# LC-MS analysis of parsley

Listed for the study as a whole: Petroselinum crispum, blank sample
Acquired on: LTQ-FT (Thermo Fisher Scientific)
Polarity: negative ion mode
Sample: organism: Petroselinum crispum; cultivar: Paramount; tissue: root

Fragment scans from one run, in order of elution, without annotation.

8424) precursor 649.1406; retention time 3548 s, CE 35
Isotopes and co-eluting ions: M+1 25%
m=271.987;h=3 | m=306.146;h=4 | m=375.808;h=3 | m=431.350;h=6 | m=447.402;h=3 | m=571.567;h=4 | m=586.295;h=3 | m=587.048;h=3
m=589.271;h=4 | m=602.256;h=3 | m=603.761;h=4 | m=605.298;h=100 | m=631.345;h=3 | m=632.749;h=5

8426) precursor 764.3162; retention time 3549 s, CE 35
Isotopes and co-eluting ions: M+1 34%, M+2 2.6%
m=256.152;h=4 | m=343.192;h=2 | m=377.236;h=1 | m=454.182;h=3 | m=470.217;h=1 | m=472.351;h=4 | m=488.290;h=10 | m=506.206;h=100
m=720.379;h=3 | m=746.258;h=4

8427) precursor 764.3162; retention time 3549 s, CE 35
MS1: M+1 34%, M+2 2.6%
m=238.117;h=2 | m=256.196;h=7 | m=257.178;h=2 | m=343.334;h=2 | m=377.346;h=2 | m=455.358;h=2 | m=472.250;h=5 | m=473.255;h=3
m=488.228;h=11 | m=489.296;h=11 | m=506.227;h=86 | m=507.244;h=100 | m=721.368;h=8 | m=747.302;h=12

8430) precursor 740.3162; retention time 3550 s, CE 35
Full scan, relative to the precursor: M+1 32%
m=254.108;h=10 | m=272.080;h=8 | m=423.396;h=10 | m=467.289;h=19 | m=544.294;h=8 | m=564.201;h=3 | m=567.430;h=8 | m=581.382;h=4
m=611.335;h=11 | m=664.415;h=6 | m=678.491;h=24 | m=696.466;h=100 | m=704.268;h=8 | m=722.334;h=65

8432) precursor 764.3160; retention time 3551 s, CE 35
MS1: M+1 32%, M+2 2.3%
m=256.067;h=6 | m=343.189;h=2 | m=454.248;h=5 | m=455.251;h=3 | m=472.284;h=5 | m=473.387;h=2 | m=488.268;h=10 | m=489.300;h=8
m=506.224;h=100 | m=507.225;h=53 | m=720.435;h=5 | m=721.379;h=7 | m=746.401;h=9 | m=747.324;h=9

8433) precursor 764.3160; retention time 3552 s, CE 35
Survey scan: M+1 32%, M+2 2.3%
m=256.138;h=6 | m=257.212;h=3 | m=343.202;h=3 | m=472.196;h=3 | m=474.328;h=3 | m=488.240;h=5 | m=489.255;h=8 | m=490.279;h=12
m=506.253;h=43 | m=507.342;h=69 | m=508.278;h=100 | m=722.455;h=10 | m=747.296;h=6 | m=748.326;h=9

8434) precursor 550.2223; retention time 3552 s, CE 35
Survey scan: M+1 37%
m=179.088;h=4 | m=254.074;h=15 | m=255.909;h=3 | m=272.106;h=20 | m=293.939;h=3 | m=306.128;h=100 | m=384.311;h=4 | m=428.435;h=3
m=442.981;h=2 | m=454.335;h=7 | m=466.389;h=3 | m=498.177;h=8 | m=512.186;h=3 | m=531.704;h=6

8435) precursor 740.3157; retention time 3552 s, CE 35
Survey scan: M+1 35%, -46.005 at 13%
m=254.154;h=13 | m=272.163;h=11 | m=423.355;h=10 | m=467.209;h=29 | m=544.325;h=11 | m=567.430;h=10 | m=611.325;h=10 | m=646.461;h=2
m=664.313;h=10 | m=678.397;h=18 | m=696.471;h=100 | m=704.251;h=4 | m=722.392;h=50 | m=723.383;h=3

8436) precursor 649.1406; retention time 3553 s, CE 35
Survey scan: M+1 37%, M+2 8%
m=244.263;h=3 | m=247.076;h=3 | m=306.203;h=2 | m=376.328;h=2 | m=383.237;h=2 | m=476.510;h=5 | m=587.666;h=2 | m=603.174;h=5
m=605.255;h=100 | m=606.411;h=3 | m=627.344;h=3 | m=630.585;h=3 | m=631.200;h=6 | m=632.848;h=7

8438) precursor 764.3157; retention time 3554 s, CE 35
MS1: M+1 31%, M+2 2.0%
m=256.078;h=10 | m=454.318;h=4 | m=472.339;h=7 | m=473.266;h=3 | m=488.195;h=5 | m=489.239;h=9 | m=490.230;h=10 | m=506.249;h=57
m=507.259;h=85 | m=508.296;h=100 | m=721.502;h=8 | m=722.460;h=9 | m=747.409;h=9 | m=748.457;h=15

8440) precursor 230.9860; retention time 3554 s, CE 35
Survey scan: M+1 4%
m=120.879;h=8 | m=152.060;h=19 | m=169.116;h=22 | m=180.996;h=92 | m=183.938;h=24 | m=184.940;h=77 | m=186.796;h=22 | m=197.007;h=48
m=212.065;h=11 | m=213.246;h=100 | m=215.955;h=62

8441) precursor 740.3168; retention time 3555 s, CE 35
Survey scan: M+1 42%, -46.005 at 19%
m=254.143;h=10 | m=272.115;h=9 | m=423.297;h=9 | m=467.189;h=28 | m=544.363;h=10 | m=564.465;h=5 | m=567.284;h=10 | m=611.263;h=14
m=664.488;h=6 | m=678.312;h=26 | m=691.864;h=4 | m=696.419;h=100 | m=704.331;h=4 | m=722.341;h=69

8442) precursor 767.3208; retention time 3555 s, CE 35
m=256.187;h=4 | m=455.404;h=4 | m=473.285;h=4 | m=489.301;h=5 | m=490.278;h=6 | m=491.310;h=12 | m=506.476;h=14 | m=507.227;h=36
m=508.234;h=100 | m=509.343;h=86 | m=534.553;h=3 | m=721.176;h=4 | m=723.416;h=10 | m=749.373;h=17

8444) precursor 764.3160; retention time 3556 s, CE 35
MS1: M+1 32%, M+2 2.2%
m=256.055;h=6 | m=454.269;h=3 | m=456.302;h=3 | m=472.258;h=5 | m=473.277;h=3 | m=488.316;h=4 | m=489.244;h=8 | m=490.326;h=13
m=506.258;h=37 | m=507.235;h=65 | m=508.239;h=100 | m=722.360;h=7 | m=747.277;h=6 | m=748.311;h=13

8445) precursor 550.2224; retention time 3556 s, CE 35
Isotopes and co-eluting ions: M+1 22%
m=254.206;h=13 | m=272.239;h=16 | m=288.100;h=8 | m=306.164;h=100 | m=333.266;h=2 | m=401.293;h=6 | m=421.486;h=2 | m=485.733;h=3
m=493.256;h=3 | m=503.163;h=5 | m=506.345;h=10 | m=530.558;h=6 | m=532.336;h=9 | m=533.696;h=4

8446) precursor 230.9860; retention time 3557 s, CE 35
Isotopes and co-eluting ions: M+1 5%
m=162.128;h=18 | m=163.111;h=2 | m=167.167;h=14 | m=181.095;h=59 | m=185.056;h=35 | m=187.214;h=33 | m=203.094;h=7 | m=211.026;h=5
m=211.911;h=7 | m=213.094;h=100 | m=216.021;h=12 | m=217.259;h=3

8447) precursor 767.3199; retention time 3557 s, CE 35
m=256.098;h=4 | m=257.245;h=5 | m=455.240;h=3 | m=473.361;h=5 | m=474.357;h=5 | m=490.213;h=10 | m=491.171;h=8 | m=506.194;h=15
m=507.409;h=44 | m=508.325;h=100 | m=509.355;h=83 | m=723.341;h=10 | m=748.852;h=6 | m=749.653;h=13

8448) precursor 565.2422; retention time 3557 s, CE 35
m=269.101;h=32 | m=270.178;h=33 | m=271.131;h=49 | m=272.056;h=21 | m=273.077;h=23 | m=307.182;h=18 | m=421.316;h=19 | m=469.300;h=45
m=479.401;h=20 | m=519.111;h=20 | m=521.362;h=35 | m=532.926;h=18 | m=545.132;h=22 | m=547.276;h=100

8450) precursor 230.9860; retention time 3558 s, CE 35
m=73.032;h=10 | m=87.116;h=6 | m=125.062;h=7 | m=131.139;h=10 | m=148.062;h=7 | m=151.025;h=17 | m=171.182;h=16 | m=181.051;h=68
m=185.051;h=100 | m=186.954;h=84 | m=189.120;h=6 | m=203.134;h=5 | m=213.186;h=78 | m=216.082;h=36

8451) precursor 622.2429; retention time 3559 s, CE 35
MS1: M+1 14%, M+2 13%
m=251.079;h=7 | m=254.024;h=9 | m=272.039;h=4 | m=294.185;h=4 | m=306.064;h=100 | m=342.358;h=6 | m=424.134;h=7 | m=498.081;h=14
m=529.880;h=6 | m=560.503;h=12 | m=575.382;h=8 | m=578.507;h=14 | m=604.396;h=17 | m=613.067;h=4

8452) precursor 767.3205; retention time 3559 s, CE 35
m=256.186;h=7 | m=455.355;h=3 | m=472.261;h=4 | m=473.210;h=3 | m=489.384;h=5 | m=490.256;h=20 | m=491.277;h=6 | m=507.165;h=38
m=508.262;h=100 | m=509.224;h=89 | m=705.091;h=5 | m=721.070;h=2 | m=723.426;h=9 | m=749.518;h=12

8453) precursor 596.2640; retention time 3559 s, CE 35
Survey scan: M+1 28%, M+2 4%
m=254.142;h=54 | m=255.105;h=20 | m=272.098;h=80 | m=273.194;h=28 | m=291.067;h=8 | m=306.098;h=41 | m=323.173;h=16 | m=435.219;h=8
m=546.342;h=10 | m=553.110;h=10 | m=564.146;h=100 | m=565.335;h=73 | m=578.117;h=11 | m=579.252;h=15

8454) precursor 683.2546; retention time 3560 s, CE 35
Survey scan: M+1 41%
m=253.064;h=4 | m=272.116;h=4 | m=273.303;h=2 | m=306.197;h=15 | m=352.090;h=4 | m=483.179;h=3 | m=495.560;h=3 | m=587.494;h=4
m=597.372;h=5 | m=639.372;h=100 | m=647.240;h=4 | m=649.197;h=11 | m=664.012;h=3 | m=665.272;h=19

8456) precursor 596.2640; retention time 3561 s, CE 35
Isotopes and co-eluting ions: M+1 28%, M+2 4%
m=179.004;h=12 | m=210.104;h=8 | m=254.074;h=29 | m=255.138;h=18 | m=272.110;h=70 | m=273.166;h=24 | m=292.269;h=9 | m=306.164;h=25
m=323.198;h=12 | m=324.299;h=13 | m=547.283;h=6 | m=564.304;h=31 | m=565.336;h=100 | m=579.184;h=9

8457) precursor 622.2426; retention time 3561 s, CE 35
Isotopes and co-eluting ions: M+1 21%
m=254.134;h=15 | m=306.054;h=100 | m=384.150;h=13 | m=397.345;h=12 | m=460.540;h=16 | m=484.176;h=17 | m=493.176;h=17 | m=502.263;h=12
m=562.529;h=15 | m=576.392;h=20 | m=578.316;h=54 | m=593.538;h=14 | m=603.830;h=36 | m=612.992;h=14

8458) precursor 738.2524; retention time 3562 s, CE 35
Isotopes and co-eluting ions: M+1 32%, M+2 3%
m=271.950;h=21 | m=306.177;h=41 | m=413.328;h=13 | m=518.218;h=44 | m=562.131;h=97 | m=564.267;h=20 | m=620.372;h=19 | m=638.293;h=17
m=676.339;h=35 | m=678.195;h=41 | m=690.326;h=23 | m=694.413;h=61 | m=702.224;h=37 | m=720.273;h=100

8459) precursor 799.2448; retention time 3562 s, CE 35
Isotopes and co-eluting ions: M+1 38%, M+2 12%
m=339.194;h=23 | m=417.228;h=16 | m=486.392;h=31 | m=504.271;h=67 | m=505.303;h=22 | m=506.191;h=16 | m=538.432;h=23 | m=547.253;h=100
m=579.248;h=21 | m=605.408;h=13 | m=741.509;h=36 | m=762.440;h=15 | m=780.389;h=95 | m=781.501;h=65

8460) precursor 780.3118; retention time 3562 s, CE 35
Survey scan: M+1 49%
m=272.064;h=3 | m=359.182;h=3 | m=393.253;h=3 | m=470.245;h=4 | m=474.155;h=2 | m=486.087;h=2 | m=488.274;h=4 | m=504.236;h=10
m=522.293;h=100 | m=702.325;h=3 | m=736.100;h=3 | m=744.357;h=2 | m=761.907;h=2 | m=762.516;h=6

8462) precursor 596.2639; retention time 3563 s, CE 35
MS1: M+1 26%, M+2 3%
m=179.035;h=8 | m=254.131;h=38 | m=255.130;h=11 | m=272.068;h=88 | m=273.152;h=24 | m=306.210;h=33 | m=307.202;h=9 | m=323.276;h=22
m=324.182;h=15 | m=546.206;h=8 | m=547.153;h=14 | m=564.194;h=74 | m=565.277;h=100 | m=579.228;h=11

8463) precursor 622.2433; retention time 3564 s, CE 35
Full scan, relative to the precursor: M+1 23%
m=272.118;h=8 | m=306.172;h=100 | m=409.869;h=12 | m=480.691;h=7 | m=510.153;h=10 | m=544.334;h=8 | m=559.050;h=7 | m=560.228;h=21
m=575.387;h=18 | m=576.818;h=17 | m=578.474;h=29 | m=596.281;h=10 | m=604.473;h=36 | m=605.709;h=9

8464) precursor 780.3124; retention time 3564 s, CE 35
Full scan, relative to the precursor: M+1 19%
m=272.101;h=1 | m=359.155;h=3 | m=393.269;h=2 | m=470.456;h=3 | m=474.155;h=2 | m=486.334;h=2 | m=488.407;h=5 | m=504.289;h=10
m=522.284;h=100 | m=702.381;h=1 | m=718.351;h=1 | m=736.454;h=2 | m=744.147;h=1 | m=762.364;h=4

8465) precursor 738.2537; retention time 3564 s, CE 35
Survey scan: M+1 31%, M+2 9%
m=306.078;h=34 | m=355.328;h=9 | m=518.277;h=35 | m=562.265;h=60 | m=564.197;h=11 | m=620.252;h=14 | m=638.306;h=14 | m=640.240;h=10
m=676.015;h=20 | m=678.248;h=19 | m=690.210;h=12 | m=694.184;h=33 | m=702.291;h=49 | m=720.251;h=100

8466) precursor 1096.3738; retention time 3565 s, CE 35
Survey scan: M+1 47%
m=332.918;h=2 | m=434.279;h=2 | m=504.159;h=5 | m=547.120;h=2 | m=709.198;h=5 | m=718.318;h=2 | m=786.272;h=4 | m=804.319;h=3
m=820.076;h=3 | m=838.241;h=100 | m=838.960;h=3 | m=1052.536;h=5 | m=1075.277;h=3 | m=1078.209;h=4

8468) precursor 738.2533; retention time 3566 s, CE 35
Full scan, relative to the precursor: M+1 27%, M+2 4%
m=272.165;h=14 | m=306.118;h=32 | m=413.255;h=31 | m=508.286;h=15 | m=518.258;h=23 | m=562.154;h=72 | m=564.215;h=14 | m=620.333;h=13
m=638.373;h=29 | m=678.200;h=32 | m=690.361;h=13 | m=694.187;h=24 | m=702.340;h=41 | m=720.349;h=100

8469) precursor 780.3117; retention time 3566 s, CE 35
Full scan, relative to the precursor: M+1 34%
m=272.072;h=2 | m=359.315;h=2 | m=415.060;h=1 | m=470.278;h=2 | m=474.318;h=1 | m=486.348;h=2 | m=488.334;h=7 | m=504.236;h=12
m=522.256;h=100 | m=651.286;h=2 | m=684.193;h=2 | m=718.331;h=2 | m=736.469;h=4 | m=762.309;h=6

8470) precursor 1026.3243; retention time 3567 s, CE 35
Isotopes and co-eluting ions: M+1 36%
m=407.084;h=2 | m=605.110;h=4 | m=639.352;h=8 | m=677.488;h=2 | m=716.353;h=5 | m=719.716;h=2 | m=734.258;h=8 | m=750.250;h=11
m=768.323;h=100 | m=897.351;h=5 | m=942.242;h=2 | m=964.394;h=5 | m=982.477;h=5 | m=1008.344;h=6

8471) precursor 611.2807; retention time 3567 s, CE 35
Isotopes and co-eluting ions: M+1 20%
m=241.212;h=41 | m=273.316;h=49 | m=303.253;h=44 | m=367.028;h=58 | m=420.438;h=28 | m=434.519;h=76 | m=513.255;h=46 | m=514.224;h=42
m=515.036;h=78 | m=548.362;h=46 | m=567.491;h=100 | m=580.629;h=37 | m=582.371;h=35 | m=591.190;h=35

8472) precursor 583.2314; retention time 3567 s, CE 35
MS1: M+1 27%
m=178.113;h=3 | m=195.974;h=3 | m=209.060;h=5 | m=225.090;h=19 | m=253.005;h=100 | m=254.046;h=5 | m=254.755;h=3 | m=271.132;h=19
m=272.221;h=3 | m=306.155;h=16 | m=307.237;h=10 | m=308.312;h=4 | m=539.466;h=4 | m=565.174;h=11

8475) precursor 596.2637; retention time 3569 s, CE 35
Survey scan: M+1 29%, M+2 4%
m=179.080;h=9 | m=210.224;h=6 | m=254.204;h=39 | m=272.096;h=93 | m=272.967;h=2 | m=288.143;h=2 | m=291.140;h=11 | m=304.201;h=3
m=306.178;h=29 | m=323.298;h=26 | m=435.380;h=8 | m=546.257;h=10 | m=564.228;h=100 | m=578.145;h=6

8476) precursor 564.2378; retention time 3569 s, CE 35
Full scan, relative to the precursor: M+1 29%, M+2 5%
m=269.068;h=100 | m=270.159;h=99 | m=271.079;h=54 | m=272.229;h=44 | m=273.202;h=52 | m=274.082;h=25 | m=306.186;h=97 | m=307.060;h=90
m=421.158;h=54 | m=469.267;h=53 | m=521.425;h=50 | m=546.747;h=79 | m=547.471;h=90 | m=556.107;h=24

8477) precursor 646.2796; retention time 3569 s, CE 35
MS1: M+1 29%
m=209.960;h=2 | m=217.032;h=2 | m=254.050;h=32 | m=272.174;h=100 | m=373.354;h=32 | m=426.769;h=3 | m=554.201;h=2 | m=567.273;h=3
m=582.737;h=2 | m=597.718;h=2 | m=600.342;h=9 | m=602.497;h=14 | m=614.480;h=3 | m=628.082;h=5

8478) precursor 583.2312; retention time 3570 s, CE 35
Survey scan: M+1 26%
m=191.029;h=2 | m=209.072;h=4 | m=225.080;h=14 | m=253.001;h=100 | m=271.075;h=19 | m=272.076;h=2 | m=306.097;h=20 | m=307.103;h=7
m=308.102;h=4 | m=523.256;h=2 | m=539.394;h=5 | m=547.193;h=2 | m=564.482;h=4 | m=565.244;h=11

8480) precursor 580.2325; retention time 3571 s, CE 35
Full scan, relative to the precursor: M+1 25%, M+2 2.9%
m=178.999;h=4 | m=210.199;h=3 | m=254.085;h=15 | m=272.100;h=23 | m=288.131;h=4 | m=304.139;h=7 | m=306.117;h=100 | m=307.240;h=16
m=322.140;h=5 | m=358.188;h=2 | m=428.262;h=4 | m=466.269;h=2 | m=484.334;h=5 | m=562.290;h=10

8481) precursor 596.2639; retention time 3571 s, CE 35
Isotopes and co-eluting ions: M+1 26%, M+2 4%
m=179.007;h=10 | m=210.219;h=6 | m=254.156;h=32 | m=272.188;h=62 | m=288.178;h=4 | m=291.236;h=9 | m=306.144;h=22 | m=323.297;h=25
m=415.457;h=2 | m=435.216;h=3 | m=533.555;h=2 | m=546.306;h=7 | m=564.240;h=100 | m=578.094;h=9

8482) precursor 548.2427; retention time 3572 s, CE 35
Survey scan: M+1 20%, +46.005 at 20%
m=420.693;h=1 | m=470.348;h=3 | m=504.379;h=100 | m=530.452;h=1 | m=539.349;h=1

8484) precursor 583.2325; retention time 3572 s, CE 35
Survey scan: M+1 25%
m=178.000;h=1 | m=208.996;h=4 | m=225.034;h=20 | m=253.082;h=100 | m=271.095;h=17 | m=306.182;h=13 | m=307.205;h=6 | m=308.238;h=4
m=486.729;h=1 | m=497.362;h=1 | m=520.102;h=2 | m=539.349;h=3 | m=564.463;h=2 | m=565.257;h=9

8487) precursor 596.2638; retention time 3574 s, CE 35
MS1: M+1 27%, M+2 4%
m=178.900;h=5 | m=210.105;h=5 | m=254.148;h=26 | m=272.157;h=57 | m=291.156;h=6 | m=304.100;h=4 | m=306.094;h=22 | m=323.308;h=16
m=392.330;h=3 | m=435.245;h=6 | m=520.343;h=3 | m=546.149;h=7 | m=564.233;h=100 | m=578.155;h=16

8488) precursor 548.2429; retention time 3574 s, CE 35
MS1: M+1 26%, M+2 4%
m=470.429;h=2 | m=504.271;h=100

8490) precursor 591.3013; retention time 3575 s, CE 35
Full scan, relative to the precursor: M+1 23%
m=174.907;h=6 | m=257.099;h=2 | m=371.299;h=5 | m=405.056;h=3 | m=414.895;h=2 | m=417.296;h=6 | m=429.353;h=2 | m=459.262;h=4
m=505.356;h=3 | m=527.902;h=3 | m=545.386;h=100 | m=547.216;h=17 | m=555.198;h=2 | m=572.484;h=4

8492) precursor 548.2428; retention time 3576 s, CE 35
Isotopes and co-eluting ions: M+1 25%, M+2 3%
m=470.407;h=2 | m=504.275;h=100

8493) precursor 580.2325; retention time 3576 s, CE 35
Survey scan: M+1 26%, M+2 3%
m=179.006;h=11 | m=253.056;h=45 | m=254.152;h=24 | m=271.117;h=11 | m=272.150;h=35 | m=288.247;h=9 | m=304.120;h=15 | m=306.033;h=100
m=307.152;h=78 | m=308.187;h=13 | m=429.377;h=10 | m=485.391;h=10 | m=536.983;h=13 | m=563.262;h=24

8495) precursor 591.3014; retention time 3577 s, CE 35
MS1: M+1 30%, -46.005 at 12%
m=175.051;h=4 | m=371.244;h=5 | m=415.030;h=3 | m=417.256;h=4 | m=459.181;h=5 | m=519.303;h=2 | m=545.357;h=100 | m=546.796;h=4
m=547.397;h=8 | m=552.432;h=1 | m=555.164;h=2 | m=572.753;h=3 | m=573.449;h=5 | m=586.888;h=2

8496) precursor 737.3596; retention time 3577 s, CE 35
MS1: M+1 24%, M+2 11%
m=306.291;h=15 | m=350.154;h=20 | m=368.947;h=15 | m=403.494;h=10 | m=464.519;h=11 | m=479.268;h=100 | m=481.497;h=19 | m=516.328;h=11
m=601.870;h=11 | m=614.079;h=18 | m=617.555;h=9 | m=635.996;h=15 | m=693.306;h=50 | m=719.073;h=27

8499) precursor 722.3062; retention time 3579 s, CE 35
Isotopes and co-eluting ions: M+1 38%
m=255.287;h=15 | m=272.125;h=16 | m=288.233;h=15 | m=306.141;h=100 | m=405.165;h=14 | m=448.954;h=22 | m=568.241;h=16 | m=629.002;h=12
m=661.939;h=13 | m=662.697;h=18 | m=675.655;h=11 | m=678.383;h=70 | m=690.419;h=11 | m=704.257;h=75

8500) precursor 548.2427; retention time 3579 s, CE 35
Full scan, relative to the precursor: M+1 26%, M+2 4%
m=304.993;h=1 | m=395.444;h=1 | m=419.457;h=3 | m=471.241;h=4 | m=504.295;h=5 | m=505.308;h=100 | m=531.297;h=2

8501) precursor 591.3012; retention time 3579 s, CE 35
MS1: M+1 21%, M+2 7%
m=174.840;h=7 | m=359.243;h=3 | m=371.230;h=25 | m=415.075;h=13 | m=417.155;h=14 | m=459.316;h=13 | m=505.246;h=2 | m=519.372;h=13
m=525.271;h=3 | m=529.202;h=6 | m=531.277;h=2 | m=545.431;h=100 | m=547.270;h=29 | m=573.039;h=11

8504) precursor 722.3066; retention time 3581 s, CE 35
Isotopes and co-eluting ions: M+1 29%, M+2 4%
m=272.103;h=9 | m=306.054;h=100 | m=464.528;h=10 | m=536.146;h=6 | m=636.485;h=22 | m=662.257;h=12 | m=673.635;h=6 | m=674.533;h=14
m=676.312;h=9 | m=677.265;h=6 | m=678.398;h=57 | m=696.033;h=7 | m=704.315;h=28 | m=705.436;h=6

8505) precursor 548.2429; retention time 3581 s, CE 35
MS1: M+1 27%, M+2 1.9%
m=419.491;h=3 | m=420.266;h=1 | m=470.947;h=3 | m=505.297;h=100 | m=531.398;h=1 | m=534.223;h=1

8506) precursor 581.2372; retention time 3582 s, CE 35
m=253.043;h=100 | m=254.209;h=24 | m=255.192;h=13 | m=271.085;h=33 | m=272.070;h=21 | m=273.214;h=20 | m=304.073;h=16 | m=306.101;h=83
m=307.126;h=53 | m=452.501;h=11 | m=467.462;h=11 | m=537.259;h=17 | m=562.246;h=15 | m=563.201;h=37

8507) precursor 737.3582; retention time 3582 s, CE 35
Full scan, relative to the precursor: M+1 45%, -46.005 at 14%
m=350.194;h=46 | m=403.255;h=10 | m=461.502;h=8 | m=479.177;h=100 | m=536.426;h=7 | m=649.354;h=21 | m=659.447;h=21 | m=661.440;h=11
m=677.553;h=14 | m=691.039;h=7 | m=693.196;h=53 | m=705.848;h=7 | m=719.225;h=41 | m=728.742;h=15
